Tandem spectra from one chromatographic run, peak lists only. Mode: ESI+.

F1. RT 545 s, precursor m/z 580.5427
98.0614 (2)
180.1382 (5)
182.1543 (56)
183.1583 (6)
184.0741 (6)
184.1681 (2)
382.3684 (7)
383.3764 (2)
439.4303 (2)
456.4484 (2)
562.5239 (1)
563.5235 (2)
578.5269 (8)
580.5420 (100)

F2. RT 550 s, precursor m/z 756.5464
184.0738 (100)
185.0768 (5)
597.4883 (25)
598.4921 (11)
599.4926 (2)
756.5538 (5)

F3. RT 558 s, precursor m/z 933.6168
239.2374 (4)
243.2113 (8)
261.2216 (41)
262.2250 (8)
313.2742 (100)
314.2782 (20)
317.2481 (3)
335.2585 (84)
336.2619 (20)
353.2683 (6)
573.4888 (31)
574.4915 (12)
591.4990 (29)
592.5029 (13)

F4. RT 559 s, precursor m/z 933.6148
239.2373 (4)
243.2108 (8)
261.2218 (36)
262.2244 (7)
313.2742 (100)
314.2776 (22)
335.2587 (81)
336.2620 (18)
337.2724 (6)
353.2686 (5)
573.4880 (28)
574.4933 (10)
591.4985 (24)
592.5025 (9)

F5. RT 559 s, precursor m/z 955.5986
277.2163 (55)
278.2206 (10)
313.2744 (5)
335.2605 (5)
337.2739 (39)
338.2756 (8)
339.2869 (8)
351.2523 (31)
352.2584 (6)
613.4827 (61)
614.4882 (30)
615.4891 (5)
631.4943 (7)
955.5977 (100)

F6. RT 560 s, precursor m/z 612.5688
177.0554 (6)
187.1093 (2)
200.1653 (45)
201.1693 (7)
271.2390 (2)
279.2325 (1)
319.2372 (1)
335.2191 (2)
336.2202 (2)
382.3615 (2)
396.3836 (4)
539.4446 (2)
597.4383 (2)
612.5688 (100)

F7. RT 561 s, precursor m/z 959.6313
243.2104 (7)
261.2213 (27)
262.2253 (6)
277.2177 (6)
335.2588 (74)
336.2626 (17)
337.2719 (8)
339.2897 (100)
340.2936 (21)
353.2693 (6)
599.5040 (28)
600.5061 (12)
617.5144 (42)
618.5181 (19)

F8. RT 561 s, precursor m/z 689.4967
184.0766 (4)
313.2724 (2)
319.2249 (2)
337.2353 (3)
351.2156 (2)
393.2565 (2)
463.3522 (2)
464.3570 (2)
549.4861 (30)
550.4970 (8)
551.4948 (2)
686.4741 (2)
687.4793 (37)
689.4961 (100)

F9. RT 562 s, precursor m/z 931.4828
145.0304 (7)
163.0393 (37)
164.0428 (4)
177.0549 (100)
178.0590 (9)
313.2746 (3)
335.2594 (3)
413.1220 (6)
627.5354 (11)
628.5393 (6)
737.4272 (12)
738.4346 (3)
751.4446 (10)
752.4440 (6)

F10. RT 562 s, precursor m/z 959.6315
243.2114 (7)
261.2213 (32)
262.2253 (7)
335.2587 (76)
336.2621 (17)
337.2728 (7)
339.2900 (100)
340.2935 (23)
599.5041 (27)
600.5087 (12)
617.5151 (39)
618.5185 (18)
955.5959 (14)
956.6005 (18)

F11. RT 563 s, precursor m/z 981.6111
335.2565 (2)
337.2745 (3)
339.2897 (24)
340.2906 (7)
355.2842 (17)
356.2855 (3)
373.2971 (8)
619.5294 (8)
620.5312 (3)
637.5402 (7)
638.5497 (2)
978.5856 (3)
979.5999 (3)
981.6120 (100)

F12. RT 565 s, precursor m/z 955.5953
261.2206 (5)
262.2241 (1)
313.2740 (2)
335.2584 (6)
336.2629 (2)
339.2903 (7)
340.2922 (1)
353.2666 (1)
599.5014 (3)
617.5139 (2)
659.3636 (2)
699.3556 (2)
700.3631 (1)
955.5974 (100)

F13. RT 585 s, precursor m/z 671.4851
111.1189 (1)
128.1069 (2)
135.1168 (2)
149.1337 (2)
156.1398 (2)
240.2327 (2)
303.3039 (5)
319.2242 (3)
321.3159 (10)
338.3419 (50)
339.3474 (5)
375.2519 (4)
669.4710 (3)
671.4861 (100)

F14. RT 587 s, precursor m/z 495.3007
184.0739 (1)
362.1940 (1)
363.2019 (1)
495.3003 (100)

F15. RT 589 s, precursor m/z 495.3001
184.0724 (3)
270.3179 (2)
492.5007 (2)
492.5508 (2)
495.2998 (100)

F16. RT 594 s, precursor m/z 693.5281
304.2626 (3)
321.2411 (1)
339.2533 (3)
395.2824 (3)
396.2782 (1)
415.2214 (1)
463.3554 (1)
549.4865 (1)
597.4929 (2)
598.4924 (1)
599.4980 (2)
690.4957 (2)
691.5136 (12)
693.5275 (100)

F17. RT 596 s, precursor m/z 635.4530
145.0285 (17)
177.0554 (100)
178.0587 (12)
184.0721 (6)
322.2733 (2)
615.4973 (2)
632.4925 (2)
633.4562 (2)
633.4965 (2)
635.4443 (3)

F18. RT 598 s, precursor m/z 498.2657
95.0884 (4)
165.0924 (5)
169.0150 (4)
174.9887 (4)
182.9977 (4)
184.0741 (11)
189.0065 (9)
225.0405 (6)
335.2571 (5)
337.1659 (8)
494.5622 (12)
495.5689 (100)
496.3465 (4)
496.5767 (17)

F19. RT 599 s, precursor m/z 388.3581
105.0705 (100)
106.0736 (8)
122.0978 (31)
284.2974 (8)
285.2983 (4)
310.3080 (3)
388.3592 (55)

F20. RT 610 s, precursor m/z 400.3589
103.0546 (8)
109.1003 (3)
115.0574 (4)
130.0647 (36)
144.0821 (4)
148.0756 (44)
149.0788 (11)
177.0913 (3)
397.4601 (8)
400.3590 (100)

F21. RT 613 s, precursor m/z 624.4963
475.9930 (2)
477.9894 (4)
540.0067 (10)
558.0182 (3)
622.0291 (100)
624.4951 (3)

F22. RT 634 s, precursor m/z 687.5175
337.2735 (1)
351.2509 (6)
352.2540 (1)
407.2779 (2)
547.4744 (6)
548.4785 (2)
687.5173 (100)

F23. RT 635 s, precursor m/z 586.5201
261.2242 (4)
304.2620 (16)
305.2664 (3)
306.2806 (12)
307.2857 (3)
308.2319 (2)
308.2950 (100)
309.2971 (23)
310.2929 (2)
322.2723 (5)
326.3063 (23)
327.3106 (6)
558.0127 (4)
583.5563 (3)

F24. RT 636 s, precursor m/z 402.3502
108.0576 (4)
136.0523 (32)
137.0602 (100)
138.0673 (41)
139.0700 (4)
149.0600 (5)
149.0961 (5)
150.0675 (14)
151.0734 (4)
163.0760 (12)
177.0913 (76)
178.0947 (11)
191.1062 (7)
402.3500 (57)

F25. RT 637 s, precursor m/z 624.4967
393.9700 (2)
475.9941 (2)
477.9897 (4)
540.0062 (11)
558.0170 (4)
622.0293 (100)

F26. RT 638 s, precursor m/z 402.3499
108.0577 (3)
109.0647 (3)
121.0655 (4)
136.0525 (33)
137.0598 (100)
138.0669 (35)
149.0605 (4)
149.0965 (5)
150.0666 (14)
163.0755 (12)
177.0916 (68)
178.0941 (10)
191.1069 (6)
402.3503 (32)

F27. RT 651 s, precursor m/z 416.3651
122.0737 (3)
123.0794 (3)
150.0680 (24)
151.0758 (100)
152.0809 (15)
164.0829 (3)
177.0920 (5)
191.1067 (20)
192.1117 (3)
205.1210 (3)
416.3656 (33)

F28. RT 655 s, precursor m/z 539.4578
130.0670 (7)
132.0828 (7)
159.0931 (84)
160.0765 (100)
161.0795 (12)
165.0913 (19)
177.1031 (71)
178.1060 (10)
282.2830 (18)
521.4471 (21)
522.4512 (9)
536.5655 (8)
536.6105 (17)
539.4567 (27)

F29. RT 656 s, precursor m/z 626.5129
282.2785 (2)
313.2735 (2)
317.2074 (3)
321.2397 (22)
322.2448 (3)
346.2748 (2)
476.9941 (2)
478.9923 (2)
541.0096 (5)
559.0167 (2)
623.0322 (38)
623.3783 (2)
624.0342 (13)
626.5126 (100)

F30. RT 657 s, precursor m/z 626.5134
159.0925 (4)
304.2645 (2)
319.2242 (7)
320.2257 (2)
322.2752 (4)
346.2719 (11)
347.2747 (2)
541.0103 (6)
607.5203 (3)
622.0305 (2)
623.0331 (44)
623.3743 (2)
624.0339 (11)
626.5127 (100)

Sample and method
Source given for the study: food metagenome
MS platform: maXis
Method: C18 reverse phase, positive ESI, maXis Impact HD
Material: food
Extract: ethanol-water
Dataset: GFOP - Food - Plate1-26;28
Keywords: Food, Global FoodOmics, GFOP, Beverage
Accession: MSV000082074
